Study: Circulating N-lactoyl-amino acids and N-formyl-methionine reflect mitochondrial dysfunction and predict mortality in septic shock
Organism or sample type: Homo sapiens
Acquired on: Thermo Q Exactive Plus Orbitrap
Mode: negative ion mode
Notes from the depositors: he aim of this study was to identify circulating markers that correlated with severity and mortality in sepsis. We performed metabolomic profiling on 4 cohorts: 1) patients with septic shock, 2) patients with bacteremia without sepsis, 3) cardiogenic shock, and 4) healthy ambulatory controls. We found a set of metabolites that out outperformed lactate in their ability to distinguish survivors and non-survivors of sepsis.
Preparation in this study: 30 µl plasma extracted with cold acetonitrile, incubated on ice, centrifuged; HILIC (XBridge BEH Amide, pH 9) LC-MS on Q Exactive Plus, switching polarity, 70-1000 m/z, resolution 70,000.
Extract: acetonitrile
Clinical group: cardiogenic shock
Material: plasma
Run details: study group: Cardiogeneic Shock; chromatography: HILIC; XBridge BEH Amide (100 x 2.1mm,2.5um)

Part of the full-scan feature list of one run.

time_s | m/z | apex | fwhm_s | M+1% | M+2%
156 | 115.944 | 1.0e5 | 12 | - | -
156 | 198.966 | 9.2e4 | 11 | - | -
156 | 200.986 | 8.9e4 | 12 | - | -
156 | 263.078 | 8.8e4 | 12 | - | -
156 | 127.076 | 8.4e4 | 14 | - | -
156 | 191.002 | 7.5e4 | 14 | - | -
156 | 185.046 | 7.2e4 | 15 | - | -
156 | 433.281 | 7.1e4 | 9 | - | -
156 | 485.222 | 6.9e4 | 9 | - | -
156 | 780.964 | 6.9e4 | 18 | - | -
156 | 190.051 | 6.8e4 | 10 | - | -
156 | 77.970 | 6.7e4 | 7 | - | -
156 | 314.928 | 6.6e4 | 5 | - | -
156 | 176.035 | 6.5e4 | 26 | - | -
156 | 263.150 | 6.0e4 | 6 | - | -
156 | 96.985 | 6.0e4 | 7 | - | -
156 | 245.093 | 5.9e4 | 14 | - | -
156 | 413.218 | 5.6e4 | 16 | - | -
156 | 294.135 | 5.5e4 | 12 | - | -
156 | 154.051 | 5.4e4 | 16 | - | -
156 | 175.521 | 5.3e4 | 6 | - | -
156 | 301.121 | 4.9e4 | 11 | - | -
156 | 301.156 | 4.8e4 | 14 | - | -
156 | 508.255 | 4.4e4 | 15 | - | -
157 | 262.620 | 3.5e5 | 11 | 40 | -
157 | 99.045 | 1.4e5 | 30 | - | -
157 | 177.040 | 1.4e5 | 18 | - | -
157 | 224.056 | 1.3e5 | 17 | - | -
157 | 159.066 | 1.3e5 | 14 | - | -
157 | 134.973 | 1.3e5 | 14 | - | -
157 | 173.082 | 1.1e5 | 14 | - | -
157 | 179.071 | 1.0e5 | 10 | - | -
157 | 203.093 | 7.0e4 | 16 | - | -
157 | 188.939 | 6.4e4 | 18 | - | -
157 | 263.131 | 5.7e4 | 9 | - | -
157 | 297.125 | 4.9e4 | 24 | - | -
157 | 241.119 | 3.9e4 | 15 | - | -
158 | 189.113 | 3.1e5 | 11 | - | -
158 | 214.145 | 2.7e5 | 10 | - | -
158 | 216.033 | 2.1e5 | 11 | - | -
